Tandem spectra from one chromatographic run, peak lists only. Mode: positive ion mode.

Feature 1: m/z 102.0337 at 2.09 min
79.0174   5151
79.0500   965
84.9591   1864
88.0232   10000
88.0438   504
97.0300   4539
100.0373   1426

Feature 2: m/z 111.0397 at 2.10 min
79.0199   9614
91.0538   7437
97.0278   9487
99.0297   7563
100.0234   8462
101.0500   8203
102.0196   3975
106.0036   5640
109.0360   10000
111.0403   6924

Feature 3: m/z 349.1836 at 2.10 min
126.0976   1245
139.0478   1428
164.0441   1117
165.0847   1190
170.9809   1227
171.0726   1300
193.0706   1172
210.0956   1282
211.0736   1263
218.1037   1190
235.0446   1172
248.1305   1172
249.1143   1575
251.0794   1154
269.0725   1190
309.1386   1263
315.1111   1355
349.1840   10000

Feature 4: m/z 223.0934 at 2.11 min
99.0415   2413
111.0820   3562
123.0400   3984
123.0804   2834
139.0735   2605
143.1045   3064
147.0508   2605
148.0578   2683
149.0197   3831
151.0898   2605
177.0996   2759
184.0894   2874
190.1227   2988
195.0168   2683
202.0590   2375
207.1339   3218
218.1153   2798
223.0898   10000

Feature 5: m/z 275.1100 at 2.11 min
88.0474   1963
93.0702   1185
116.0307   1315
129.0527   1185
132.0740   1333
132.1082   1204
138.0766   1185
141.0263   1241
145.0661   1241
187.0633   1630
201.0711   1241
236.9625   1204
244.1624   1260
252.1641   1222
259.1160   1852
265.1465   1278
266.1523   1222
275.1093   10000

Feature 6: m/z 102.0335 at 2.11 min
79.0173   7383
79.0446   459
84.9577   726
86.0258   1357
88.0233   10000
89.0202   1453
91.0277   1281
95.0309   1185
97.0258   1147
100.0313   956

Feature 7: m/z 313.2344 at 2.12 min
99.0455   1711
128.9894   1663
137.0645   1735
151.0360   1952
165.0821   1687
183.1014   2338
186.0954   2169
189.0660   1855
237.0412   1976
242.1040   1711
254.1379   1663
260.0864   1663
280.1846   1831
281.0843   1615
283.1848   1591
293.1368   1783
297.1595   2939
313.2374   10000

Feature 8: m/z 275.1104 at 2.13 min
85.0293   839
114.0562   972
143.1046   1045
161.0672   862
165.0464   862
175.0814   862
200.0548   851
209.0782   1008
231.0838   948
234.1159   1154
243.1539   826
254.0715   875
256.1323   875
256.7659   875
257.1387   936
259.1166   1361
266.0972   911
275.1099   10000

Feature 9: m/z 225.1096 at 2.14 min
99.0414   2886
107.0851   2307
109.1057   1731
125.0950   2837
139.0502   1610
139.1135   1538
147.0484   1923
148.0627   1923
173.1062   1562
182.0469   1490
183.0941   1515
189.0626   1779
201.0634   1682
201.1473   1755
203.1798   1682
208.1452   1562
209.0767   1515
225.1109   10000

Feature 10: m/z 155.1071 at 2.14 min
97.0317   2822
108.0315   3105
109.1004   5405
111.0830   2622
119.0863   4314
120.0482   2864
130.0620   2903
132.0517   2742
135.0356   3347
135.0540   3669
137.0576   4033
137.0910   5283
140.0460   3306
143.0237   2661
143.0475   3025
145.0412   2822
152.0665   2903
155.1039   10000

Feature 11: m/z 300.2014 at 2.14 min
85.0146   3176
116.9879   2358
139.0509   2233
167.1063   4058
168.1410   2390
181.0571   2422
200.0323   2233
202.0789   2610
211.0591   3584
213.0501   3333
214.0387   2327
214.0649   2170
216.0767   2390
239.1497   2107
245.1047   2170
253.0648   2452
277.1022   2264
283.1762   10000

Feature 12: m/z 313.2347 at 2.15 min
133.0835   1569
140.0765   1506
149.0489   1486
155.1037   2301
160.0582   1715
179.0728   1736
191.0768   1569
211.0781   1589
221.0497   1653
222.1121   1465
243.0299   2008
246.1173   1486
263.0916   1589
272.0947   1465
273.2634   1506
295.1882   1506
303.0809   1569
313.2350   10000

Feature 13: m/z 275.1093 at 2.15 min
115.0733   540
123.0457   647
137.0925   836
157.1363   598
179.1081   581
181.0182   581
183.0648   590
189.9473   581
195.0767   606
201.0627   598
201.1585   573
202.0449   573
202.1240   565
211.0723   844
231.0928   630
259.1145   1130
263.0896   581
275.1102   10000

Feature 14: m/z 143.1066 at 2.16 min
81.0725   2281
84.9605   2080
85.0641   2114
95.0871   2013
97.0983   3054
97.9907   2147
108.0893   2517
120.0656   2214
121.0407   3054
124.1163   1846
125.0587   4026
125.0936   3757
125.9842   4060
127.0818   2416
130.0370   2483
140.0546   2181
141.0287   2249
143.1046   10000

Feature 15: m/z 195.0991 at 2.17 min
105.0682   3808
110.0076   2935
111.0422   2845
120.0242   3256
126.0641   3211
135.0528   3808
135.0771   3073
136.0423   3625
137.0597   4772
142.0576   3118
145.0276   3211
151.0370   4679
151.0556   2983
152.0640   2935
172.0875   3349
177.0916   3211
179.0336   3166
195.1019   10000

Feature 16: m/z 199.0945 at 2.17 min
103.0422   3621
111.0422   2986
131.0364   3350
139.0775   3755
149.0586   3076
153.0934   6289
155.1093   2896
163.0794   6108
166.1208   3167
175.0656   2942
179.0711   2942
181.0855   3665
181.1243   2942
183.1025   3440
187.0648   3213
188.0788   3801
197.0516   3032
199.0974   10000

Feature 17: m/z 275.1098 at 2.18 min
81.0707   472
125.0460   433
125.0749   439
130.0302   479
143.1044   420
155.1067   420
158.0819   406
161.0127   400
175.0971   433
177.1286   400
208.1404   446
216.9980   459
217.1120   892
231.0820   636
235.0962   420
254.1283   446
259.1165   859
275.1104   10000

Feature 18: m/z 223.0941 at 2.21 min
101.0619   1263
119.0873   1372
131.0585   1227
139.0524   1300
142.0671   1317
148.0578   1227
153.0240   1263
154.0587   1173
155.0622   1390
169.0367   1209
178.1117   1407
182.0602   1227
183.0621   1553
205.0848   1209
207.1080   1769
215.0716   1372
220.0752   1209
223.0963   10000

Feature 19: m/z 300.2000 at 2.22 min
133.0885   3982
137.0602   2571
159.1188   2019
164.0517   1371
199.0633   1466
215.0569   1371
240.1252   1486
254.0872   1638
256.0940   1428
257.2502   1428
259.0486   2039
259.1042   1353
268.0691   3752
271.1075   1448
281.1371   1505
281.2410   1791
283.1750   10000
284.1729   2476

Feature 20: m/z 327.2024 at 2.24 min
89.0599   1492
133.0858   4370
156.0590   1449
158.1097   1428
199.0764   1449
222.0824   1660
235.0872   1617
242.1257   1555
252.0789   1533
256.0781   1786
265.0345   1471
288.0499   1702
303.2885   2059
307.1995   2059
311.1210   1617
311.1837   1512
317.1647   1492
327.1984   10000

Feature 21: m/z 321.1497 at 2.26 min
147.0524   1654
159.0687   1703
165.0913   1654
173.0867   1752
179.1082   1947
180.0566   1776
189.0504   3552
206.0972   1727
233.0686   4233
239.1497   2408
251.0823   2896
275.0806   2529
277.0962   10000
293.1336   1776
303.1429   4792
304.1453   4307
319.1378   4744
321.1523   9878

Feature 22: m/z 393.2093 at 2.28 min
107.0892   672
123.0466   916
143.1069   630
149.0252   966
173.0477   672
184.0831   647
200.0942   630
209.0712   656
226.0733   723
233.0646   613
237.1107   1017
262.0975   605
296.0580   613
299.0862   622
341.0846   656
347.1920   798
377.3206   1109
393.2091   10000

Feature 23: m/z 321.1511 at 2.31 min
136.9947   633
155.0498   624
165.0872   1093
189.0444   729
194.1045   590
207.0553   1240
233.0683   850
234.0762   590
236.0961   633
250.0973   624
251.0794   815
262.1713   581
277.0970   2932
280.1651   746
295.1057   798
303.1410   4067
319.1335   2620
321.1508   10000

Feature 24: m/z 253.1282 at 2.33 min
89.0591   6514
95.0463   2563
103.0381   4412
111.0798   3772
121.0869   4199
133.0893   2776
138.0507   2954
139.0546   3237
161.0673   2563
161.0984   4448
186.1331   2527
202.1068   2776
205.0911   4341
207.1235   5303
208.1230   4341
213.0941   2668
219.1381   2954
253.1308   10000

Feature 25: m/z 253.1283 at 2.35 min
97.0316   5282
119.0893   5913
127.1489   4930
131.0704   9366
133.0905   5352
136.0491   5913
138.0413   5000
163.0472   5070
172.0919   10000
207.1266   9436
213.0448   6547
217.0818   7533
234.0820   5000
235.0960   6054
235.1905   5352
237.1459   5490
249.0637   9789
253.1317   7181

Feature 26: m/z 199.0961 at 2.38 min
91.0272   2913
136.0493   3262
137.0963   4175
138.0999   3479
139.0745   3782
140.0490   5347
145.0541   3303
150.0700   3000
153.0952   6606
181.0861   4043
181.1208   5088
182.0881   4304
183.1040   4216
187.0648   4827
190.0831   3044
191.0064   3303
197.0767   3174
199.0938   10000

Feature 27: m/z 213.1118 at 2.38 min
95.0875   2335
109.0624   2482
141.0546   2445
153.1273   2408
167.0695   5146
169.0842   4744
171.1082   2517
172.1370   2773
181.0502   2590
181.0870   2517
184.1100   2700
191.0229   2445
194.1238   2482
195.0647   3503
195.1017   3977
200.0659   2482
202.0533   2847
213.1080   10000

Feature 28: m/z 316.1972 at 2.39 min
87.0452   3572
105.0417   1958
131.0683   2830
157.0904   2142
167.1063   1931
175.0961   4048
182.0664   1958
185.0762   2169
190.0789   2037
194.0566   2169
207.0520   1984
209.0807   3677
228.1016   1931
230.0875   2142
241.0878   2883
263.1503   10000
281.1362   2142
293.1233   1984

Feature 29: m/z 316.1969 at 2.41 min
87.0446   3538
131.0637   2690
139.0407   2161
175.0963   7988
176.0982   2140
179.1080   1907
209.0831   2373
211.0850   1674
227.0930   2161
228.0915   2034
263.1490   10000
264.1540   2076
279.1437   2183
281.1626   3052
303.1049   1949
314.1947   1927
314.2334   2881
316.1998   3093

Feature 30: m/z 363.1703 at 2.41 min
125.0949   682
127.0415   886
138.0602   754
141.0735   713
167.0714   733
181.0495   825
193.0451   693
200.0687   682
213.1081   703
231.0958   713
245.1388   804
247.1006   835
270.1239   693
284.1357   774
303.1414   10000
304.1483   1355
305.1560   815
347.1672   917

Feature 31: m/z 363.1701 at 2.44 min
99.0830   1237
151.0824   1426
160.0983   1220
182.0513   1770
200.0687   1237
211.0532   1289
213.0508   1169
228.0894   1736
229.0331   1237
253.0994   1254
262.0104   1220
268.0985   1237
303.1416   10000
304.1440   2766
325.2026   1186
345.1352   1461
347.1618   1169
361.1732   1169

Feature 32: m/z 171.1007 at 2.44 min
83.0880   3394
85.0659   3120
93.0739   3853
99.0407   5503
101.0279   3027
107.0860   7295
112.0458   3164
120.0590   3440
123.0620   4128
136.0701   3027
141.1562   3394
152.0797   4128
153.0877   3394
159.0636   2981
161.0485   2844
162.0563   3716
168.0713   3164
171.0999   10000

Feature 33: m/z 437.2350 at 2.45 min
99.0435   649
127.0795   748
134.0462   767
181.0877   884
186.0547   649
198.1471   649
211.0896   947
213.0943   631
223.0936   1533
226.1120   1073
237.1116   1001
239.1248   875
249.0783   884
251.1285   695
260.1729   631
265.1021   929
400.1310   721
437.2346   10000

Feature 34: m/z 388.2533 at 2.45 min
93.0748   2656
123.0796   2412
133.0843   7061
140.1165   2517
144.0741   2622
175.1182   2832
177.1093   5068
178.0719   2448
185.1230   2343
205.0913   2343
207.1393   5630
225.1593   2937
228.0852   4370
229.1053   2551
316.1175   2378
341.1320   2588
371.2282   10000
386.2120   2832

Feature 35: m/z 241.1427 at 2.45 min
95.0851   5137
99.0438   3501
109.0697   4092
113.1019   3044
125.0954   3091
134.0876   3228
137.0976   3137
139.1161   3137
153.0898   4819
161.0715   3772
173.0695   3181
189.0921   3228
198.0184   3091
199.1025   4136
205.1264   3591
207.1373   3865
224.1045   3137
241.1398   10000

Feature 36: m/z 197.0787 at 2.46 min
93.0739   3535
95.0496   3635
99.0455   4495
99.0791   3687
105.0681   3232
107.0213   3484
109.1066   4749
110.0076   4495
119.0829   3333
120.0569   3384
130.0574   3586
142.0505   4041
176.0719   3484
179.1066   5454
181.0899   3181
188.0477   3586
189.0551   4041
197.0814   10000

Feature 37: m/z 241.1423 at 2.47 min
95.0483   5193
97.1022   3461
99.0434   6253
115.0434   3943
132.0991   3943
135.0771   3605
161.0646   3991
162.0715   3750
177.0043   4039
179.1080   4952
183.0621   3557
196.1484   4135
205.1234   5963
207.1092   4135
207.1371   3798
223.1285   6253
225.1075   4376
241.1405   10000

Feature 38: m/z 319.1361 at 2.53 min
99.0436   369
101.0720   221
129.0980   296
138.0417   258
162.1021   228
173.1036   252
175.0632   221
175.0921   241
177.1104   241
182.0899   252
183.0624   279
184.1399   248
193.0370   265
231.0366   290
272.1047   231
303.1431   531
317.1906   241
319.1376   10000

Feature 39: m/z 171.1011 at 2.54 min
84.9560   3147
85.0642   3857
100.0195   3401
101.0261   3198
107.0839   3503
110.0995   3147
111.0454   3806
123.0379   3401
125.1009   3250
130.0349   3198
142.0601   3452
142.1170   3250
144.0623   3452
150.0654   3298
158.0974   3298
159.0640   3552
169.0266   4163
171.0986   10000

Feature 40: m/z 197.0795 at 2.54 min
93.0702   2102
95.0853   2440
99.0443   2169
106.0160   2169
110.0126   2474
136.0379   2542
138.0987   2407
143.0357   2507
148.0565   2949
151.0343   2068
156.0468   2576
161.0990   2407
167.8757   2373
180.1101   3762
181.1281   3967
188.0943   2169
189.0745   2203
197.0807   10000

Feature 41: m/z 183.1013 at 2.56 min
95.0845   1851
97.9663   3057
113.9693   1830
123.0426   2079
123.0792   2578
125.0586   4033
127.0804   3140
131.0867   1726
147.0842   4304
156.0692   1788
156.1393   2391
159.9701   2120
161.0626   2891
161.1089   1830
165.0208   1851
165.0914   3369
167.1058   2307
183.0993   10000

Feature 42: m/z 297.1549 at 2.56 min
103.0393   9434
109.0694   4490
121.0262   3977
133.0827   9487
147.0651   10000
160.1313   3921
161.0645   6250
163.0997   5684
190.0728   3977
209.0815   4375
225.1448   4148
247.1354   4431
257.2471   7500
263.1341   5684
275.2603   5112
283.1697   6191
295.1496   3865
297.1590   6816

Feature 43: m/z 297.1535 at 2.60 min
89.0631   5481
96.0882   3956
99.0475   3956
103.0406   8026
104.0416   5368
127.1065   4013
133.0852   5653
177.1058   5766
181.0494   6159
190.0802   4465
195.1259   4465
199.0902   4013
234.0824   4352
257.2488   10000
263.1542   5594
278.1788   4013
283.1784   6444
295.1367   4973

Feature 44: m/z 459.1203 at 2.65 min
89.0591   960
171.0327   604
177.1100   596
189.0440   786
233.0670   1389
239.0880   495
242.1410   815
245.1106   531
301.1364   640
327.0433   836
337.8351   502
342.1659   502
343.2097   495
373.0728   524
375.0569   516
403.1988   495
442.2408   487
459.1201   10000

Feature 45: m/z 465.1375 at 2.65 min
153.1288   1130
195.0581   1205
199.0576   882
199.0912   845
223.0966   1404
240.0911   820
251.0822   1416
262.1969   956
267.1703   870
281.1351   1068
295.1245   820
305.1428   956
317.1327   919
321.1264   919
347.1606   1143
348.2111   820
446.2509   833
465.1378   10000

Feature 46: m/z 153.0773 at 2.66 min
93.0316   1652
95.0484   1307
105.0701   1261
110.0325   1376
112.0584   1766
120.0633   1445
123.0443   1354
125.0971   2064
131.0621   2981
131.9756   1331
132.1653   1354
135.0816   1812
136.0399   1926
138.0502   2271
140.0411   1284
142.0599   1284
143.0663   2225
153.0750   10000

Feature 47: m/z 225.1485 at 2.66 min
87.0447   5789
95.0463   8156
97.1021   6228
123.1177   9734
136.0399   6139
137.0932   6228
143.0022   6578
149.0961   6928
150.0992   7456
153.0707   7017
161.0606   10000
161.0959   6840
167.1035   6228
178.0797   7017
183.1373   6490
184.0750   6051
207.1376   6578
225.1492   6755

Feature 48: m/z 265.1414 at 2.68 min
135.0771   2458
137.0599   2542
150.9701   2500
158.1147   2747
160.0430   2622
161.0627   4138
167.0780   2705
177.1128   2705
189.0961   2542
195.0918   3237
213.1147   2500
222.0350   3074
223.1354   2377
225.0908   2418
236.0912   2827
249.1123   5449
259.0166   2622
265.1401   10000

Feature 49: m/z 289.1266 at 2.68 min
99.1207   1311
123.0440   1616
139.0385   2891
141.0925   1382
144.0670   1365
151.1001   2190
161.0640   3320
193.0783   1257
207.0732   1274
210.0840   1382
225.0938   1418
226.0314   1346
226.1779   1257
258.1566   1311
261.0685   1328
268.0238   1454
271.1870   1580
289.1262   10000

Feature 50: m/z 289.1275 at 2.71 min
99.0416   1085
108.0522   1102
110.1036   1219
111.0444   1252
127.1088   1135
133.0927   1152
139.0380   1936
160.1034   1403
181.0584   1119
183.0703   1135
197.0768   1368
204.0706   1368
212.1321   1135
225.1661   1385
250.0453   1368
253.1452   2421
270.1339   1886
289.1259   10000

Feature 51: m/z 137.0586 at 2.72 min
91.0518   1155
94.0392   1111
105.0273   872
107.0850   1438
122.0385   1198
123.0399   1394
125.0438   1155
125.0682   1285
135.0447   1416
137.0590   10000

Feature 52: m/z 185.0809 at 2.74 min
85.0641   2117
95.0812   1993
113.0963   2147
124.0412   1932
124.0867   2271
126.0909   2025
141.0523   2025
141.0783   2301
153.0526   4080
154.0593   1963
155.0647   2944
167.0715   3467
167.1064   5430
168.1383   1963
169.0961   2607
175.0866   2086
179.7871   1963
185.0786   10000

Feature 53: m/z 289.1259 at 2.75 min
85.1028   1382
97.0669   1830
127.0369   1565
139.0423   2439
149.1022   1544
151.0995   2622
163.1058   1788
168.1022   1382
171.0978   1464
173.0982   1443
175.0866   1423
180.0858   1464
185.0892   1809
202.1211   1382
210.0896   1382
215.0811   1504
249.1236   1443
289.1265   10000

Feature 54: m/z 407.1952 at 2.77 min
104.0699   1428
149.0610   1409
165.0540   1608
169.9918   1428
187.0540   1329
209.0805   3076
221.1087   1528
225.1132   2301
294.1555   1548
339.1265   1389
341.1395   1389
347.1670   9883
348.1694   1508
369.1092   1409
382.1595   1449
405.1945   2380
405.2897   1469
407.1917   10000

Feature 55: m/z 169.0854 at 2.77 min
93.0355   3286
95.0841   3381
97.9917   3525
105.0674   5073
109.0007   3333
110.0067   5171
123.0816   5122
129.0617   3188
135.0817   7007
137.0948   3479
141.0877   5747
147.0498   4397
149.0537   3914
151.0775   3623
158.0660   5410
160.0531   4443
167.0661   3237
169.0835   10000

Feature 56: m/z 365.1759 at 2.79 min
165.0897   634
167.0692   1409
193.1240   625
217.0742   718
227.0955   634
231.0202   662
270.1337   718
293.0803   699
293.1981   756
299.0619   709
305.2026   625
324.2004   2211
329.2001   634
331.1306   625
347.1697   6167
348.1741   1157
363.1604   10000
365.1746   9150

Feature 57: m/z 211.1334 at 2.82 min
95.0851   3908
99.0411   10000
109.0630   5172
128.0159   4138
140.1094   3736
148.0602   3966
151.1128   4253
153.0927   4885
164.1128   3621
165.0540   5690
170.0540   3736
170.1396   3621
171.0459   3678
179.0681   4023
183.0756   3793
188.0651   3621
193.1237   4483
209.0806   4310

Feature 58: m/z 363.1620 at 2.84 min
123.0818   314
128.0704   251
167.0705   1000
181.0502   367
182.0562   216
185.0815   270
187.0947   254
200.1278   213
207.1015   241
231.0886   433
257.1258   216
305.1555   690
306.1584   279
319.1352   307
345.1341   245
347.1665   414
348.1296   213
363.1629   10000

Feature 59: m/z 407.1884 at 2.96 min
175.1472   197
183.0783   206
209.0755   247
223.1000   209
251.0982   209
266.1101   218
269.1446   195
297.1432   267
298.1413   238
311.1567   224
323.1993   224
326.1283   209
349.1842   958
353.1618   244
391.1389   247
391.1964   1522
405.1682   197
407.1889   10000

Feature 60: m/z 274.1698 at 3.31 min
86.0571   1022
89.0589   10000
102.0694   2603
107.0686   1185
113.0963   1255
124.0789   1672
133.0850   8281
134.0897   1231
155.0992   5654
177.1108   8618
179.1221   1092
181.0507   999
197.1199   1092
199.1284   1777
215.1249   941
221.1380   1092
239.1562   941
245.0859   1022

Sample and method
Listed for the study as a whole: Homo sapiens, environmental samples
Instrument: maXis
Preparation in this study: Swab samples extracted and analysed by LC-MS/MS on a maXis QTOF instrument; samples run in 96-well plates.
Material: house wall surface
Dataset: Amazon skin and environmental samples
Accession: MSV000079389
